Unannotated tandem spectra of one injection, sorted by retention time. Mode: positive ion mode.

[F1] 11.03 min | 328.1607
57.020 = 7, 72.956 = 7
81.067 = 9, 84.104 = 6
84.996 = 18, 98.976 = 25
102.038 = 8, 123.050 = 18
143.041 = 7, 145.133 = 6
202.061 = 9, 216.152 = 9
221.066 = 61, 225.010 = 36
227.023 = 9, 234.058 = 10
239.001 = 100, 269.187 = 8

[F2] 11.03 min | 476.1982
102.141 = 46, 123.143 = 44
148.900 = 23, 202.054 = 100
222.098 = 25, 223.097 = 33
225.082 = 21, 226.028 = 28
227.116 = 30, 228.020 = 24
239.996 = 21, 284.354 = 37
284.793 = 23, 297.074 = 25
298.130 = 36, 334.683 = 26
372.082 = 40, 412.421 = 30

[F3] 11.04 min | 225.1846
54.941 = 100, 57.013 = 9
68.954 = 9, 78.984 = 11
81.089 = 42, 83.081 = 4
95.110 = 9, 99.103 = 5
105.003 = 72, 109.107 = 6
123.128 = 5, 147.091 = 13
151.020 = 10, 178.978 = 4
197.013 = 8, 207.211 = 9
209.012 = 12, 211.027 = 7

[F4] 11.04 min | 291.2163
56.905 = 28, 84.020 = 18
99.050 = 14, 104.965 = 36
107.130 = 19, 109.074 = 26
120.995 = 100, 135.008 = 14
137.114 = 16, 149.014 = 17
158.924 = 18, 165.141 = 14
197.080 = 49, 213.036 = 21
217.081 = 22, 230.941 = 15
235.163 = 18, 273.054 = 25

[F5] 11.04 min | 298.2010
56.965 = 6, 68.970 = 5
73.062 = 6, 80.975 = 5
83.065 = 4, 84.045 = 5
99.012 = 5, 109.091 = 4
123.111 = 4, 132.973 = 68
134.037 = 100, 165.008 = 7
165.973 = 7, 167.056 = 5
226.102 = 8, 227.033 = 6
228.005 = 14, 280.264 = 7

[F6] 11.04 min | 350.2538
57.921 = 14, 83.946 = 18
102.070 = 18, 119.006 = 17
123.115 = 49, 133.127 = 48
142.979 = 39, 144.999 = 38
159.017 = 36, 171.138 = 98
184.104 = 24, 202.069 = 100
209.004 = 19, 216.206 = 30
249.952 = 16, 255.041 = 13
271.976 = 14, 332.013 = 33

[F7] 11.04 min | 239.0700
56.964 = 23, 72.990 = 30
81.094 = 12, 84.989 = 11
89.070 = 20, 90.974 = 42
95.064 = 11, 97.033 = 10
105.048 = 26, 109.088 = 13
119.108 = 11, 123.049 = 19
133.054 = 12, 162.999 = 11
165.051 = 10, 179.054 = 12
193.068 = 14, 221.038 = 100

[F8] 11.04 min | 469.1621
102.016 = 38, 123.062 = 17
142.118 = 14, 155.032 = 16
169.051 = 15, 184.150 = 100
187.045 = 12, 202.095 = 16
272.143 = 11, 319.351 = 15
320.032 = 18, 370.144 = 63
399.233 = 11, 423.072 = 17
424.128 = 40, 451.840 = 16
452.240 = 65, 453.077 = 66

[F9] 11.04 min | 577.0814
61.980 = 23, 102.131 = 42
103.992 = 82, 123.048 = 59
133.001 = 19, 202.026 = 100
203.005 = 34, 285.168 = 42
298.976 = 41, 325.785 = 23
355.022 = 41, 376.023 = 18
385.051 = 24, 406.995 = 20
476.779 = 97, 485.188 = 21
559.210 = 22, 560.085 = 27

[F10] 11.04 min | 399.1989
70.992 = 36, 81.037 = 45
83.097 = 42, 84.103 = 21
101.019 = 54, 101.988 = 38
123.062 = 100, 129.128 = 40
143.068 = 55, 147.073 = 48
184.119 = 30, 198.913 = 79
202.066 = 95, 213.004 = 21
215.130 = 21, 216.215 = 26
284.726 = 46, 335.059 = 22

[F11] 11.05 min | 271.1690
54.970 = 21, 81.052 = 22
83.080 = 29, 88.021 = 26
95.033 = 31, 108.981 = 21
121.095 = 25, 123.106 = 32
133.035 = 21, 141.994 = 35
158.940 = 100, 169.178 = 49
197.030 = 51, 215.134 = 32
225.137 = 21, 229.023 = 23
252.995 = 22, 253.309 = 19

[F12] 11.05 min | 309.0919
57.002 = 16, 59.038 = 100
81.062 = 7, 95.006 = 6
109.119 = 9, 123.108 = 57
127.051 = 8, 137.071 = 5
149.045 = 4, 163.151 = 4
165.126 = 6, 175.228 = 5
179.007 = 6, 202.196 = 4
225.072 = 5, 249.140 = 8
263.041 = 6, 291.133 = 7

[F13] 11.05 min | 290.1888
56.948 = 47, 81.078 = 41
82.983 = 31, 83.976 = 40
99.048 = 100, 101.961 = 52
121.117 = 37, 123.063 = 69
143.120 = 51, 144.919 = 93
149.122 = 35, 168.109 = 85
202.051 = 85, 234.255 = 92
244.039 = 28, 255.166 = 37
265.285 = 28, 272.148 = 69

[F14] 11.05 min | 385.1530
56.999 = 19, 72.948 = 19
101.056 = 28, 102.105 = 20
110.948 = 58, 123.054 = 83
129.022 = 94, 143.012 = 64
146.991 = 53, 184.088 = 36
202.070 = 100, 216.121 = 41
225.024 = 24, 226.100 = 19
228.159 = 30, 241.085 = 19
284.874 = 48, 354.984 = 28

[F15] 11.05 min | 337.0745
64.977 = 8, 81.084 = 10
83.030 = 100, 87.065 = 6
102.090 = 10, 121.051 = 6
123.063 = 9, 141.014 = 8
150.881 = 13, 158.922 = 9
163.092 = 12, 174.938 = 16
226.915 = 10, 249.169 = 6
277.083 = 10, 291.081 = 8
309.185 = 6, 319.177 = 13

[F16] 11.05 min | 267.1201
57.000 = 82, 66.961 = 29
71.029 = 33, 81.008 = 75
83.041 = 37, 85.005 = 74
95.122 = 43, 96.991 = 33
99.048 = 57, 109.046 = 79
123.140 = 71, 133.014 = 31
135.123 = 32, 149.056 = 33
179.010 = 38, 193.051 = 31
225.051 = 58, 249.131 = 100

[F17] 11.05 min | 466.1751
123.101 = 2, 336.956 = 19
393.157 = 100, 433.036 = 1
449.099 = 17

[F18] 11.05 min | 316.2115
57.015 = 6, 59.998 = 13
70.986 = 6, 81.019 = 7
85.076 = 100, 102.046 = 46
115.025 = 4, 123.058 = 17
139.128 = 4, 140.082 = 4
144.034 = 8, 155.151 = 8
158.953 = 12, 176.154 = 23
183.866 = 4, 195.084 = 5
216.095 = 87, 257.108 = 18

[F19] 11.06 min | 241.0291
56.922 = 100, 69.048 = 70
95.013 = 46, 104.998 = 67
109.095 = 43, 114.101 = 41
121.109 = 62, 123.038 = 40
135.023 = 32, 140.966 = 36
157.053 = 32, 163.011 = 32
167.018 = 31, 181.046 = 39
185.092 = 41, 199.198 = 37
213.080 = 35, 223.041 = 88

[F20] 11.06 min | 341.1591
54.897 = 9, 71.031 = 3
72.914 = 72, 80.976 = 5
85.007 = 5, 91.075 = 72
99.025 = 55, 121.048 = 4
122.993 = 8, 133.120 = 23
143.040 = 3, 165.046 = 7
176.974 = 100, 209.013 = 8
225.052 = 3, 281.140 = 4
323.168 = 6, 324.962 = 29

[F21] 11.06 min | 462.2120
73.011 = 11, 91.028 = 9
119.012 = 3, 129.063 = 1
133.042 = 7, 147.043 = 2
149.062 = 10, 167.047 = 9
223.045 = 3, 224.967 = 3
226.971 = 1, 297.080 = 3
341.024 = 14, 343.186 = 2
354.999 = 1, 358.935 = 100
429.073 = 31, 445.089 = 4

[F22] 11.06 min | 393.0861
56.989 = 11, 81.000 = 3
83.087 = 21, 99.056 = 2
143.095 = 3, 149.140 = 3
149.933 = 3, 150.991 = 5
162.896 = 6, 166.142 = 3
175.123 = 3, 180.997 = 2
227.020 = 3, 239.011 = 3
281.237 = 5, 336.963 = 100
337.416 = 8, 375.229 = 3

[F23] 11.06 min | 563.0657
80.970 = 46, 102.121 = 63
119.043 = 38, 149.116 = 86
153.106 = 49, 167.082 = 89
313.878 = 59, 379.210 = 50
381.746 = 49, 418.883 = 59
431.000 = 38, 445.214 = 64
465.518 = 51, 474.187 = 41
475.020 = 78, 477.234 = 100
517.184 = 47, 545.221 = 75

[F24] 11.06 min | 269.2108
54.922 = 31, 56.979 = 9
68.948 = 4, 71.063 = 4
81.065 = 9, 83.096 = 6
85.011 = 3, 95.123 = 5
97.026 = 2, 98.965 = 100
109.108 = 3, 111.123 = 2
121.015 = 3, 123.094 = 3
125.090 = 3, 135.091 = 2
137.010 = 2, 251.068 = 7

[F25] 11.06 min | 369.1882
72.974 = 7, 84.978 = 3
91.090 = 7, 123.041 = 3
149.012 = 100, 167.012 = 87
177.115 = 2, 202.983 = 1
205.066 = 2, 225.000 = 7
226.140 = 2, 281.061 = 21
283.054 = 8, 298.914 = 99
299.338 = 16, 308.865 = 2
327.080 = 21, 351.183 = 2

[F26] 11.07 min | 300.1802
56.998 = 17, 58.026 = 12
81.069 = 23, 85.003 = 9
86.045 = 100, 102.083 = 28
109.126 = 9, 112.101 = 9
114.919 = 9, 123.142 = 84
133.063 = 10, 143.061 = 22
158.931 = 12, 175.907 = 10
202.080 = 24, 216.136 = 23
282.119 = 99, 283.960 = 14

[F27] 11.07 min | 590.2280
123.103 = 28, 141.982 = 100
143.085 = 47, 166.977 = 19
196.939 = 17, 225.026 = 33
227.149 = 23, 239.196 = 39
253.135 = 14, 255.202 = 19
313.207 = 21, 333.836 = 19
391.751 = 15, 405.351 = 15
406.966 = 16, 545.234 = 15
555.069 = 14, 557.636 = 17

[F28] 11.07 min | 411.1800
111.005 = 17, 121.054 = 30
123.042 = 26, 133.017 = 100
163.064 = 15, 184.156 = 24
204.039 = 13, 219.077 = 14
223.093 = 20, 255.176 = 13
273.139 = 26, 295.111 = 13
327.001 = 80, 337.301 = 22
351.007 = 19, 365.141 = 13
369.108 = 47, 393.066 = 38

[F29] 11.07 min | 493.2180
80.967 = 13, 117.919 = 14
119.080 = 100, 123.127 = 28
129.049 = 21, 132.946 = 15
134.050 = 20, 134.985 = 20
145.098 = 11, 147.110 = 28
179.920 = 9, 195.920 = 16
202.045 = 15, 391.285 = 10
433.350 = 21, 447.364 = 11
475.106 = 19, 476.062 = 12

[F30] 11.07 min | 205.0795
68.925 = 2, 97.002 = 2
100.111 = 3, 119.008 = 3
122.037 = 2, 124.049 = 2
134.177 = 2, 145.084 = 2
146.934 = 2, 148.933 = 2
150.007 = 6, 163.029 = 4
163.982 = 47, 165.071 = 100
165.919 = 2, 177.995 = 3
188.023 = 5, 191.104 = 2

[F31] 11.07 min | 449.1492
98.986 = 12, 123.097 = 9
133.053 = 7, 133.931 = 4
202.005 = 8, 210.783 = 4
211.200 = 6, 284.998 = 5
322.784 = 4, 337.078 = 33
338.071 = 72, 354.982 = 5
392.725 = 11, 393.136 = 24
393.651 = 9, 394.100 = 100
414.251 = 14, 432.348 = 5

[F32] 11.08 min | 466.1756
123.081 = 15, 180.883 = 6
181.997 = 5, 184.080 = 4
235.206 = 4, 239.082 = 4
294.931 = 5, 335.138 = 3
336.771 = 3, 337.196 = 10
338.100 = 15, 389.049 = 6
392.987 = 16, 393.430 = 5
394.016 = 100, 411.119 = 6
449.006 = 7, 450.031 = 20

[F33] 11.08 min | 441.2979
84.078 = 3, 98.976 = 100
102.113 = 4, 119.015 = 7
123.148 = 13, 184.088 = 5
185.199 = 3, 192.999 = 4
201.993 = 4, 216.081 = 4
251.110 = 4, 284.996 = 4
315.169 = 5, 334.803 = 4
352.113 = 39, 367.024 = 3
413.054 = 3, 423.090 = 4

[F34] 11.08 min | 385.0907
72.995 = 15, 91.083 = 14
99.080 = 9, 102.073 = 8
123.138 = 6, 148.984 = 21
167.086 = 14, 184.139 = 3
202.130 = 7, 221.106 = 36
225.076 = 100, 227.014 = 17
239.081 = 42, 281.077 = 4
285.178 = 3, 295.095 = 12
298.983 = 26, 334.674 = 3

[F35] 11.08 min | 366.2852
56.971 = 80, 81.010 = 38
85.016 = 67, 99.090 = 26
100.953 = 100, 102.127 = 45
115.068 = 33, 123.050 = 57
143.058 = 49, 165.988 = 26
187.062 = 72, 195.086 = 22
202.179 = 71, 225.070 = 31
302.163 = 23, 306.036 = 30
324.147 = 25, 348.058 = 24

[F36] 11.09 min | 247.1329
56.967 = 79, 59.021 = 72
69.093 = 88, 107.072 = 63
109.045 = 100, 115.020 = 83
119.158 = 81, 121.016 = 81
132.997 = 66, 135.095 = 66
145.058 = 82, 159.190 = 94
162.996 = 62, 173.097 = 94
186.977 = 72, 191.129 = 96
201.046 = 68, 223.961 = 74

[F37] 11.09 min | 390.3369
56.969 = 10, 71.031 = 16
81.117 = 5, 84.074 = 3
95.066 = 2, 123.049 = 10
143.055 = 9, 144.965 = 2
148.996 = 100, 159.005 = 2
166.964 = 9, 184.095 = 6
202.044 = 13, 216.057 = 12
245.023 = 3, 250.045 = 3
284.727 = 8, 291.121 = 3

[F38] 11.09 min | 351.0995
57.017 = 31, 80.943 = 33
84.067 = 37, 84.982 = 17
100.988 = 71, 102.001 = 74
123.010 = 75, 143.071 = 44
184.208 = 29, 193.196 = 35
202.064 = 100, 228.056 = 30
245.063 = 25, 284.788 = 20
291.116 = 19, 302.155 = 19
324.101 = 21, 334.778 = 30

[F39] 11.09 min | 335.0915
59.044 = 5, 64.977 = 7
81.073 = 6, 83.049 = 100
86.973 = 6, 123.124 = 14
150.988 = 14, 159.082 = 13
163.038 = 13, 165.030 = 6
175.101 = 18, 202.067 = 7
221.052 = 5, 227.081 = 7
249.145 = 8, 291.206 = 6
309.184 = 5, 319.321 = 12

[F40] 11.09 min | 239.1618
54.902 = 10, 56.952 = 17
80.989 = 21, 91.034 = 31
92.075 = 26, 95.089 = 18
111.096 = 19, 130.155 = 41
133.179 = 14, 134.088 = 9
138.048 = 8, 145.036 = 11
166.018 = 9, 180.035 = 24
194.107 = 15, 198.003 = 13
212.063 = 14, 222.116 = 100

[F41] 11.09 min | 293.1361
56.992 = 17, 59.056 = 13
81.072 = 8, 84.950 = 9
95.125 = 8, 100.905 = 100
102.078 = 25, 109.057 = 8
123.030 = 40, 143.178 = 7
145.004 = 22, 149.006 = 18
162.890 = 9, 193.171 = 9
201.993 = 19, 219.239 = 8
247.081 = 9, 275.145 = 11

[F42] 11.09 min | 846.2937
124.153 = 18, 148.892 = 71
167.012 = 29, 202.207 = 25
221.157 = 96, 225.112 = 90
239.056 = 100, 295.105 = 39
298.719 = 30, 304.938 = 20
351.117 = 29, 368.987 = 31
483.876 = 17, 496.433 = 19
532.962 = 22, 630.472 = 19
644.896 = 29, 730.132 = 19

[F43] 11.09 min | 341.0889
56.932 = 7, 60.031 = 14
73.023 = 36, 74.029 = 11
81.044 = 7, 83.067 = 6
85.058 = 100, 90.968 = 27
92.043 = 11, 98.995 = 24
100.055 = 6, 123.115 = 11
177.045 = 18, 177.993 = 25
181.127 = 6, 202.115 = 8
283.136 = 11, 325.803 = 13

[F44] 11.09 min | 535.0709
61.954 = 100, 121.100 = 5
122.996 = 7, 149.090 = 6
221.096 = 17, 221.923 = 5
223.038 = 8, 225.017 = 16
227.082 = 9, 238.967 = 13
239.974 = 5, 241.083 = 9
272.960 = 5, 297.206 = 5
369.049 = 5, 439.990 = 7
517.202 = 8, 517.980 = 28

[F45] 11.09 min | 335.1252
56.999 = 2, 80.937 = 2
83.992 = 2, 94.978 = 2
120.987 = 32, 122.999 = 2
148.963 = 8, 171.077 = 2
202.026 = 3, 203.060 = 5
219.106 = 2, 223.049 = 2
240.983 = 22, 243.150 = 2
275.283 = 2, 289.116 = 3
317.055 = 5, 335.129 = 100

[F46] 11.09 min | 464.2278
72.972 = 18, 91.097 = 11
119.068 = 70, 128.969 = 9
133.069 = 58, 135.071 = 18
146.997 = 10, 149.039 = 21
150.946 = 28, 167.018 = 21
202.093 = 9, 312.716 = 9
343.054 = 17, 358.900 = 16
359.687 = 9, 360.954 = 100
431.094 = 38, 447.211 = 13

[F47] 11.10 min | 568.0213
123.058 = 56, 184.234 = 21
202.196 = 30, 285.194 = 51
315.995 = 28, 325.864 = 25
354.147 = 24, 412.034 = 31
425.935 = 21, 426.432 = 56
434.085 = 31, 445.810 = 20
489.863 = 19, 506.718 = 19
526.739 = 100, 527.227 = 42
533.005 = 21, 550.016 = 19

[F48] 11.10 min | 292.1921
56.958 = 51, 69.047 = 39
74.105 = 28, 80.994 = 52
84.015 = 41, 94.855 = 32
101.951 = 57, 120.864 = 28
121.981 = 58, 123.099 = 89
143.185 = 28, 144.942 = 48
197.934 = 37, 202.181 = 68
217.910 = 31, 256.994 = 27
264.112 = 38, 274.111 = 100

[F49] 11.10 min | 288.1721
56.964 = 44, 74.056 = 13
81.041 = 13, 83.005 = 11
84.958 = 20, 86.046 = 17
141.128 = 12, 158.999 = 100
160.992 = 11, 168.957 = 31
197.093 = 21, 202.234 = 14
203.086 = 32, 215.029 = 95
260.115 = 12, 269.934 = 11
270.252 = 11, 271.245 = 16

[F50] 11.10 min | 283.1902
54.919 = 11, 56.994 = 1
69.016 = 1, 88.049 = 41
119.065 = 2, 142.089 = 100
142.815 = 1

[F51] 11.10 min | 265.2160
57.043 = 100, 58.891 = 74
68.970 = 70, 81.002 = 77
95.043 = 75, 96.999 = 59
111.013 = 71, 117.124 = 83
123.035 = 69, 133.039 = 60
144.984 = 61, 148.992 = 87
159.177 = 67, 164.983 = 92
167.012 = 63, 209.087 = 72
223.031 = 89, 247.142 = 89

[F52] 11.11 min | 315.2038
54.913 = 88, 57.013 = 40
80.983 = 61, 82.068 = 25
91.054 = 67, 91.949 = 49
97.134 = 20, 102.095 = 23
121.022 = 50, 123.068 = 36
139.120 = 81, 148.946 = 100
185.134 = 28, 187.026 = 37
203.122 = 65, 225.122 = 39
226.069 = 88, 297.020 = 28

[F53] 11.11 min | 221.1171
56.942 = 5, 72.986 = 90
74.009 = 48, 74.920 = 4
90.995 = 100, 92.061 = 43
93.002 = 5, 95.092 = 4
135.045 = 5, 136.962 = 5
138.043 = 5, 140.042 = 4
165.032 = 6, 166.010 = 11
180.012 = 7, 193.997 = 4
204.057 = 53, 207.946 = 6

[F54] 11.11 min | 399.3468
71.101 = 100, 81.014 = 45
84.089 = 43, 85.081 = 60
88.027 = 68, 100.943 = 77
102.115 = 72, 111.113 = 88
128.993 = 86, 142.912 = 41
161.167 = 56, 221.093 = 51
241.029 = 77, 258.766 = 47
259.186 = 59, 300.068 = 48
347.056 = 54, 382.348 = 71

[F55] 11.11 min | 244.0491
54.980 = 81, 58.054 = 7
72.992 = 26, 83.029 = 100
85.018 = 16, 102.051 = 5
112.032 = 12, 123.025 = 5
129.933 = 6, 131.892 = 6
144.020 = 5, 159.888 = 36
163.147 = 7, 170.157 = 6
180.094 = 6, 188.155 = 6
216.025 = 16, 226.178 = 19

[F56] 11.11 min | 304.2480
54.959 = 8, 68.997 = 45
73.022 = 8, 83.076 = 7
90.997 = 6, 99.021 = 20
102.088 = 6, 111.128 = 100
113.030 = 62, 116.984 = 5
123.070 = 4, 138.994 = 6
143.016 = 4, 168.866 = 5
175.077 = 4, 182.108 = 7
199.222 = 9, 202.153 = 4

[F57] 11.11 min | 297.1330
54.904 = 8, 57.000 = 4
68.992 = 6, 72.977 = 4
83.042 = 8, 92.050 = 4
99.094 = 4, 111.006 = 5
133.067 = 76, 134.077 = 100
164.914 = 6, 165.937 = 7
167.162 = 4, 226.059 = 7
226.993 = 13, 228.133 = 16
238.141 = 4, 280.140 = 6

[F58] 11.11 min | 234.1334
44.909 = 13, 54.967 = 11
71.005 = 6, 83.068 = 8
89.079 = 6, 92.932 = 8
98.994 = 7, 100.954 = 9
111.051 = 64, 128.927 = 7
146.989 = 17, 155.032 = 73
173.008 = 93, 174.163 = 10
199.085 = 9, 205.904 = 9
215.989 = 9, 217.108 = 100

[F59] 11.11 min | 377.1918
54.926 = 13, 55.960 = 49
82.967 = 18, 84.012 = 54
86.007 = 12, 102.057 = 17
112.020 = 12, 115.030 = 17
122.109 = 17, 123.106 = 68
124.953 = 30, 184.106 = 49
202.024 = 14, 206.171 = 13
234.211 = 100, 302.292 = 16
335.012 = 37, 359.209 = 19

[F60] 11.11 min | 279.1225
56.947 = 13, 58.978 = 2
61.018 = 2, 69.007 = 2
80.995 = 4, 83.112 = 2
87.028 = 4, 95.094 = 1
107.069 = 1, 109.058 = 1
123.158 = 1, 133.072 = 4
148.929 = 100, 166.952 = 1
201.019 = 1, 219.095 = 6
261.183 = 1

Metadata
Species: Homo sapiens
Acquired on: Orbitrap Eclipse
Material: plasma (NIST SRM 1950 reference material)
Method: MS/MS in quadrupole linear ion trap
Title: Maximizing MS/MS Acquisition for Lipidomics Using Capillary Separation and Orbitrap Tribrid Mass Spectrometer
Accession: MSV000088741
